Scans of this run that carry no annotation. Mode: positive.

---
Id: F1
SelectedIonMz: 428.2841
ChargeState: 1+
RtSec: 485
ms2:
- [60.9857, 1]
- [75.0741, 1]
- [86.9938, 1]
- [94.9654, 1]
- [109.1027, 1]
- [138.0365, 1]
- [311.2945, 1]
- [325.3305, 1]
- [372.2213, 2]
- [428.2844, 100]

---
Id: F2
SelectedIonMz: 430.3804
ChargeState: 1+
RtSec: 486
ms2:
- [164.0835, 38]
- [165.0913, 73]
- [166.0953, 4]
- [185.1540, 6]
- [205.1225, 10]
- [311.2944, 6]
- [430.3810, 100]

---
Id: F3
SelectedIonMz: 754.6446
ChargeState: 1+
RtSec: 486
ms2:
- [60.9822, 2]
- [86.0970, 5]
- [184.0736, 53]
- [185.0770, 7]
- [186.0775, 4]
- [191.1161, 2]
- [194.1156, 6]
- [210.1104, 2]
- [457.3774, 17]
- [473.3730, 22]
- [583.5197, 6]
- [702.5019, 2]
- [754.6437, 100]

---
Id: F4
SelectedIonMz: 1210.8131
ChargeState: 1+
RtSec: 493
ms2:
- [85.0289, 6]
- [203.1063, 8]
- [219.1742, 16]
- [221.1170, 11]
- [259.1692, 100]
- [302.2090, 6]
- [415.1729, 5]
- [527.2954, 3]
- [563.2286, 6]
- [675.3483, 4]
- [691.3464, 10]
- [731.4091, 4]
- [747.4147, 10]
- [801.2477, 3]
- [803.4719, 11]
- [857.4094, 6]
- [859.5261, 4]
- [915.5922, 3]

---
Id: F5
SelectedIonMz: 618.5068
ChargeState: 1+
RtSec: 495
ms2:
- [60.9890, 1]
- [67.0547, 1]
- [180.0989, 1]
- [194.1148, 6]
- [318.2415, 3]
- [334.2389, 2]
- [336.2507, 29]
- [600.4745, 1]
- [618.5066, 100]

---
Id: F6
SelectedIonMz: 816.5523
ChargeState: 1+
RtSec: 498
ms2:
- [86.0969, 9]
- [125.0001, 4]
- [184.0733, 100]

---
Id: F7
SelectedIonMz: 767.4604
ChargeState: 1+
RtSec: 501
ms2:
- [67.0550, 7]
- [79.0547, 4]
- [81.0704, 5]
- [91.0547, 4]
- [93.0703, 5]
- [95.0860, 5]
- [107.0857, 3]
- [119.0855, 4]
- [133.1012, 4]
- [146.9820, 85]
- [184.0737, 25]
- [335.2587, 5]
- [621.4925, 7]
- [643.4708, 100]

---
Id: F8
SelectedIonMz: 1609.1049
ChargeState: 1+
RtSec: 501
ms2:
- [125.0001, 5]
- [184.0736, 100]
- [185.0769, 5]
- [804.5551, 3]
- [805.5574, 3]

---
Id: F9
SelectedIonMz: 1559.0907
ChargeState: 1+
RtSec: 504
ms2:
- [125.0002, 5]
- [184.0736, 100]
- [185.0772, 6]

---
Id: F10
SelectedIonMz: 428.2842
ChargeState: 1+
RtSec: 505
ms2:
- [215.7484, 3]
- [325.3288, 1]
- [353.4084, 1]
- [372.2202, 1]
- [428.2842, 100]

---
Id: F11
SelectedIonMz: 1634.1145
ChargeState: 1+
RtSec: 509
ms2:
- [125.0000, 4]
- [184.0733, 100]
- [854.5699, 3]

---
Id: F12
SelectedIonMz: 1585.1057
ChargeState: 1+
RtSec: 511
ms2:
- [125.0002, 4]
- [184.0736, 100]
- [185.0771, 6]

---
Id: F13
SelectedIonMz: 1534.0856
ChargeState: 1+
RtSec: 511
ms2:
- [125.0001, 4]
- [184.0737, 100]
- [754.5386, 4]
- [780.5526, 4]

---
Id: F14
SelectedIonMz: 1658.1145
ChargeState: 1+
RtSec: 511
ms2:
- [125.0001, 5]
- [146.9819, 9]
- [184.0736, 100]
- [198.0893, 3]
- [619.4703, 5]
- [620.4741, 5]
- [693.4857, 7]
- [694.4902, 9]
- [695.4930, 3]
- [743.4634, 3]
- [744.4667, 3]
- [803.5398, 3]
- [804.5530, 4]
- [818.4804, 3]

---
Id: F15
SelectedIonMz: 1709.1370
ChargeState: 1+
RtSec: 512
ms2:
- [125.0002, 6]
- [184.0736, 100]
- [185.0772, 5]

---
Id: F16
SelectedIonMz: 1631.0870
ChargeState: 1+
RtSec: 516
ms2:
- [146.9818, 40]
- [184.0735, 11]
- [198.0889, 7]
- [513.2363, 4]
- [619.4665, 4]
- [621.4863, 11]
- [622.4923, 6]
- [643.4692, 100]
- [644.4727, 69]
- [767.4615, 51]
- [768.4649, 42]
- [826.5351, 33]
- [827.5388, 32]

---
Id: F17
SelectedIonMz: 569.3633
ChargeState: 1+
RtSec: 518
ms2:
- [60.9289, 14]
- [60.9318, 22]
- [89.0598, 14]
- [115.0681, 12]
- [184.0728, 20]
- [214.9481, 100]
- [302.1667, 15]
- [329.1576, 14]
- [569.3696, 95]

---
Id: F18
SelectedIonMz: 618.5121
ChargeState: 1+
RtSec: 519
ms2:
- [60.9824, 6]
- [88.1126, 100]
- [214.7907, 24]
- [336.2517, 5]

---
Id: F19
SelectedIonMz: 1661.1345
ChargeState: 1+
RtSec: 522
ms2:
- [125.0001, 5]
- [184.0733, 100]
- [185.0768, 5]
- [830.5682, 3]

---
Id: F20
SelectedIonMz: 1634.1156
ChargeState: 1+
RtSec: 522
ms2:
- [125.0000, 5]
- [184.0733, 100]
- [804.5523, 3]
- [830.5696, 3]

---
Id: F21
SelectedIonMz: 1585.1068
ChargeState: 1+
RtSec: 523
ms2:
- [125.0002, 5]
- [184.0736, 100]
- [185.0770, 5]

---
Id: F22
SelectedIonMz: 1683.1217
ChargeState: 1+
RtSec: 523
ms2:
- [146.9819, 34]
- [184.0733, 5]
- [198.0892, 6]
- [513.2386, 3]
- [647.5043, 8]
- [648.5068, 5]
- [669.4860, 100]
- [670.4896, 67]
- [793.4786, 45]
- [794.4819, 35]
- [852.5524, 31]
- [853.5558, 25]

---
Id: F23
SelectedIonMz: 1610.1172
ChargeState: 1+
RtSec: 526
ms2:
- [125.0002, 4]
- [184.0737, 100]
- [780.5557, 3]
- [830.5662, 3]

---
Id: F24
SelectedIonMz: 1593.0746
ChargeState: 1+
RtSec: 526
ms2:
- [125.0002, 6]
- [184.0736, 100]
- [185.0771, 6]
- [831.5764, 3]

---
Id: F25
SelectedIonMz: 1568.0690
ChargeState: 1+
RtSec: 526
ms2:
- [125.0001, 5]
- [184.0736, 100]
- [830.5698, 5]

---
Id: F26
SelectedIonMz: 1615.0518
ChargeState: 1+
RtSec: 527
ms2:
- [125.0002, 7]
- [146.9820, 41]
- [184.0737, 90]
- [185.0773, 16]
- [186.0780, 8]
- [647.5042, 9]
- [648.5066, 6]
- [669.4863, 100]
- [670.4898, 78]
- [671.4897, 4]
- [793.4787, 50]
- [794.4821, 43]
- [852.5515, 35]
- [853.5561, 30]

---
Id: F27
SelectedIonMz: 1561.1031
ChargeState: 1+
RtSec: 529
ms2:
- [125.0000, 5]
- [184.0734, 100]
- [185.0769, 6]
- [780.5535, 4]
- [781.5574, 3]

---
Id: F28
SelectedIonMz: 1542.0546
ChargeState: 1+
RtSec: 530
ms2:
- [125.0001, 4]
- [184.0734, 100]
- [780.5518, 6]

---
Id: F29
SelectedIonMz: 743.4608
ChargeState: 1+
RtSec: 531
ms2:
- [67.0550, 4]
- [69.0706, 4]
- [81.0706, 5]
- [83.0861, 4]
- [86.0966, 4]
- [91.0548, 4]
- [95.0860, 4]
- [119.0859, 3]
- [121.1012, 3]
- [146.9818, 87]
- [184.0734, 56]
- [185.0772, 6]
- [311.2583, 9]
- [489.2397, 4]
- [597.4875, 11]
- [619.4698, 100]
- [743.4553, 4]

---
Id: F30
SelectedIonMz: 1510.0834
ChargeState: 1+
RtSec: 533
ms2:
- [125.0001, 4]
- [184.0734, 100]
- [730.5380, 4]
- [780.5542, 4]

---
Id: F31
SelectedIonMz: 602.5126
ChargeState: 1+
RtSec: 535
ms2:
- [60.9963, 1]
- [67.0548, 1]
- [95.0861, 1]
- [320.2561, 37]
- [602.5123, 100]

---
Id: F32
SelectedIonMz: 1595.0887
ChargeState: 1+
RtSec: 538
ms2:
- [125.0000, 5]
- [184.0733, 100]
- [185.0770, 5]
- [806.5701, 3]
- [807.5739, 3]

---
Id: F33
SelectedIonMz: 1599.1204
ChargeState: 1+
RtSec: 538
ms2:
- [125.0000, 5]
- [184.0733, 100]
- [185.0768, 5]

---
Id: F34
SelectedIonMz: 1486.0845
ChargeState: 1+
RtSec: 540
ms2:
- [124.9998, 4]
- [184.0733, 100]
- [730.5355, 5]
- [756.5533, 4]

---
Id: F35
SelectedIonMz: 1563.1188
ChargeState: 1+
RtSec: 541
ms2:
- [125.0002, 4]
- [184.0734, 100]
- [185.0770, 5]

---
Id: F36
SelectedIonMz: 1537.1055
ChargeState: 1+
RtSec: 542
ms2:
- [125.0000, 4]
- [184.0733, 100]
- [185.0769, 6]

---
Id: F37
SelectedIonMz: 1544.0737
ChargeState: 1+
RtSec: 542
ms2:
- [125.0000, 4]
- [184.0733, 100]
- [756.5545, 4]
- [806.5682, 4]

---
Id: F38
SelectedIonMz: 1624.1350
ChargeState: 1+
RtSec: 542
ms2:
- [125.0000, 5]
- [184.0733, 100]
- [198.0888, 3]
- [526.3287, 4]
- [806.5684, 4]
- [818.5695, 4]

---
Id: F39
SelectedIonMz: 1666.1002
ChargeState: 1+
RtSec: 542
ms2:
- [125.0000, 5]
- [184.0733, 100]
- [185.0766, 6]

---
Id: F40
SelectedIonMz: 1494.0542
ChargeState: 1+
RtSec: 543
ms2:
- [125.0001, 4]
- [184.0733, 100]
- [756.5527, 7]

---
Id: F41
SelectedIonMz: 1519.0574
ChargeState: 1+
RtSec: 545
ms2:
- [124.9999, 5]
- [184.0733, 100]
- [185.0768, 6]
- [780.5538, 3]

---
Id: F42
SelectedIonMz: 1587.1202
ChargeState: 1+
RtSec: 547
ms2:
- [125.0003, 5]
- [184.0736, 100]
- [185.0770, 6]

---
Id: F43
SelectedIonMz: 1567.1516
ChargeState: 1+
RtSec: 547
ms2:
- [125.0000, 5]
- [184.0733, 100]
- [185.0768, 16]
- [186.0778, 6]
- [783.5728, 3]
- [784.5764, 3]

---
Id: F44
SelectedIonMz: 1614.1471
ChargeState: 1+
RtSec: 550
ms2:
- [124.9999, 5]
- [184.0733, 100]
- [782.5704, 3]

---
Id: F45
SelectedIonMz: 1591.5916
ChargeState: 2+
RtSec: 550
ms2:
- [502.3293, 100]
- [503.3324, 23]
- [599.5029, 14]
- [680.2413, 11]
- [782.5695, 19]
- [783.5733, 28]
- [784.5757, 25]
- [785.5789, 10]
- [804.5524, 10]
- [806.5649, 10]
- [807.5726, 22]
- [808.5767, 24]
- [809.5771, 13]
- [836.4895, 17]
- [1200.3174, 60]
- [1200.8094, 71]
- [1201.2998, 28]
- [1591.5851, 64]

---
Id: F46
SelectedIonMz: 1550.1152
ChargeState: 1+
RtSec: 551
ms2:
- [125.0001, 4]
- [184.0734, 100]
- [768.5541, 4]
- [782.5696, 4]

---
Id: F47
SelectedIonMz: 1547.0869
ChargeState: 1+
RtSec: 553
ms2:
- [125.0001, 5]
- [184.0733, 100]
- [185.0767, 6]
- [782.5685, 4]
- [783.5723, 3]

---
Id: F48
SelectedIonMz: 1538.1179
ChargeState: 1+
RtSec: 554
ms2:
- [125.0003, 4]
- [184.0736, 100]
- [756.5523, 5]
- [782.5730, 4]

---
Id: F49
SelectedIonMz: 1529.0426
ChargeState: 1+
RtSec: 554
ms2:
- [107.0861, 5]
- [109.1016, 7]
- [119.0858, 9]
- [121.1014, 6]
- [123.1170, 4]
- [131.0859, 3]
- [133.1012, 8]
- [135.1171, 4]
- [147.1169, 3]
- [161.1332, 4]
- [184.0736, 26]
- [203.1796, 8]
- [263.2364, 4]
- [330.2782, 5]
- [337.2738, 46]
- [338.2773, 14]
- [623.5042, 100]
- [624.5078, 85]

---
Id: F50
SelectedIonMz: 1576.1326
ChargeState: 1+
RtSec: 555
ms2:
- [125.0000, 4]
- [184.0733, 100]
- [782.5688, 3]
- [794.5681, 4]

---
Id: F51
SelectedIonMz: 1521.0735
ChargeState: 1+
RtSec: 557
ms2:
- [124.9999, 5]
- [184.0733, 100]
- [185.0768, 6]

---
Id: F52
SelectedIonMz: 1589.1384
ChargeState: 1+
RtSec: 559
ms2:
- [125.0002, 5]
- [184.0736, 100]
- [185.0771, 5]

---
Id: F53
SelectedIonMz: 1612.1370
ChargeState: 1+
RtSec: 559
ms2:
- [125.0001, 5]
- [184.0735, 100]
- [806.5698, 8]

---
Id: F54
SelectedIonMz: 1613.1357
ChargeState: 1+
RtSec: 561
ms2:
- [125.0000, 6]
- [184.0734, 100]
- [185.0768, 6]
- [806.5696, 3]

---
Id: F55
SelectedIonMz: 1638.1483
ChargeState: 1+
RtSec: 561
ms2:
- [125.0001, 5]
- [184.0734, 100]
- [806.5687, 4]
- [832.5854, 3]

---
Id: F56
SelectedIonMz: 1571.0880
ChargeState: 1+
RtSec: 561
ms2:
- [125.0000, 6]
- [184.0734, 100]
- [185.0771, 5]
- [806.5710, 3]
- [807.5745, 3]

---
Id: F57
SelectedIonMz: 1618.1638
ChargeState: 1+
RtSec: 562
ms2:
- [125.0001, 6]
- [184.0734, 100]
- [185.0769, 22]
- [186.0778, 12]

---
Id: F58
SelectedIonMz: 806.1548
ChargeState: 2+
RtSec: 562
ms2:
- [86.0971, 14]
- [125.0002, 7]
- [184.0736, 100]

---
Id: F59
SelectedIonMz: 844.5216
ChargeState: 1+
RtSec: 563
ms2:
- [60.9877, 6]
- [60.9915, 3]
- [67.9115, 3]
- [71.0737, 10]
- [71.0859, 3]
- [86.0969, 79]
- [108.0724, 3]
- [162.9558, 100]
- [184.0732, 20]
- [245.2789, 4]
- [430.0067, 3]
- [500.2245, 3]
- [623.4998, 8]
- [661.4583, 11]
- [785.4548, 46]
- [844.5315, 4]

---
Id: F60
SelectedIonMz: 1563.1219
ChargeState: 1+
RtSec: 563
ms2:
- [125.0000, 5]
- [184.0734, 100]
- [185.0769, 5]

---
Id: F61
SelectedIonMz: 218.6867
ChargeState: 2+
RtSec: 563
ms2:
- [60.9907, 100]
- [65.4128, 46]
- [80.3573, 59]
- [110.2054, 51]
- [124.9136, 44]
- [141.1197, 45]
- [163.3682, 42]
- [229.5897, 51]

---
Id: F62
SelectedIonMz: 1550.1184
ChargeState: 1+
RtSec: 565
ms2:
- [125.0002, 3]
- [184.0737, 100]
- [744.5555, 3]
- [806.5689, 4]

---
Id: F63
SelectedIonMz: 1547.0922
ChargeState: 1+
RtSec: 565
ms2:
- [125.0001, 5]
- [184.0736, 100]
- [185.0770, 6]
- [806.5709, 3]
- [807.5734, 4]

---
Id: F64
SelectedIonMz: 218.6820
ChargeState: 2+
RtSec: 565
ms2:
- [50.8646, 56]
- [55.3637, 46]
- [57.0705, 58]
- [60.6425, 100]
- [114.4012, 49]
- [228.4967, 59]

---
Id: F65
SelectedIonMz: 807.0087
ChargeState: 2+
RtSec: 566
ms2:
- [125.0001, 5]
- [184.0734, 100]

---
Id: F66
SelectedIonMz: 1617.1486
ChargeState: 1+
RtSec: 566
ms2:
- [125.0000, 6]
- [184.0733, 100]
- [185.0768, 22]
- [186.0777, 11]

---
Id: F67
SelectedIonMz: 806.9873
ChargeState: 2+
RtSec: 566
ms2:
- [125.0001, 5]
- [184.0734, 100]

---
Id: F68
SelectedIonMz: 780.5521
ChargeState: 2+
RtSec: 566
ms2:
- [86.0969, 8]
- [124.9998, 4]
- [184.0733, 100]

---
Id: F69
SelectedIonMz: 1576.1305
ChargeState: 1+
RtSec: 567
ms2:
- [125.0002, 4]
- [184.0736, 100]
- [806.5715, 4]

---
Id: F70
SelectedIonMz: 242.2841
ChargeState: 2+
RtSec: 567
ms2:
- [142.1592, 3]
- [184.2065, 1]
- [186.2218, 2]
- [242.2845, 100]

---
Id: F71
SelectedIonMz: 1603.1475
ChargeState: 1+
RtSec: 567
ms2:
- [125.0002, 5]
- [184.0736, 100]
- [185.0770, 6]

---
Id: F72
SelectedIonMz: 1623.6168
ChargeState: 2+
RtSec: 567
ms2:
- [478.3297, 53]
- [479.3330, 8]
- [550.3300, 100]
- [551.3334, 17]
- [623.5042, 11]
- [645.4854, 9]
- [769.4719, 12]
- [806.5688, 8]
- [820.5851, 12]
- [828.5443, 23]
- [829.5468, 8]
- [1084.7809, 8]
- [1092.2188, 14]
- [1092.7179, 17]
- [1220.3358, 42]
- [1220.8386, 49]
- [1221.3262, 19]
- [1623.6179, 70]

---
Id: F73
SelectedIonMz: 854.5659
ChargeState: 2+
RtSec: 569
ms2:
- [67.0549, 3]
- [71.0736, 3]
- [81.0703, 3]
- [86.0969, 30]
- [91.0546, 3]
- [95.0860, 4]
- [146.9818, 53]
- [513.2388, 5]
- [649.5201, 12]
- [671.5009, 100]
- [795.4924, 18]
- [854.5610, 4]

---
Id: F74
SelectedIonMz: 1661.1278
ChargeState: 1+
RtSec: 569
ms2:
- [146.9818, 67]
- [184.0734, 18]
- [198.0889, 15]
- [513.2375, 9]
- [623.5036, 11]
- [645.4856, 96]
- [646.4889, 55]
- [649.5190, 9]
- [671.5007, 100]
- [672.5042, 57]
- [769.4779, 53]
- [770.4810, 34]
- [795.4939, 52]
- [796.4972, 35]
- [828.5513, 37]
- [829.5548, 27]
- [854.5667, 35]
- [855.5699, 26]

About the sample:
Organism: Mus musculus
Mass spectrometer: Thermo Q Exactive HF-X Orbitrap
Study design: Mice carrying the p53 K316P mutation, which shifts p53 toward the cytoplasm, show higher liver lipid levels. Liver lipidomics compared four wild type and four K316P mutant mice to probe the mechanism.
Run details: material: liver; method: reversed phase C18 lipidomics, positive/negative switching; strain: C57BL/6J; genotype: wild type; extract: water/methanol/MTBE liquid-liquid partition
Study: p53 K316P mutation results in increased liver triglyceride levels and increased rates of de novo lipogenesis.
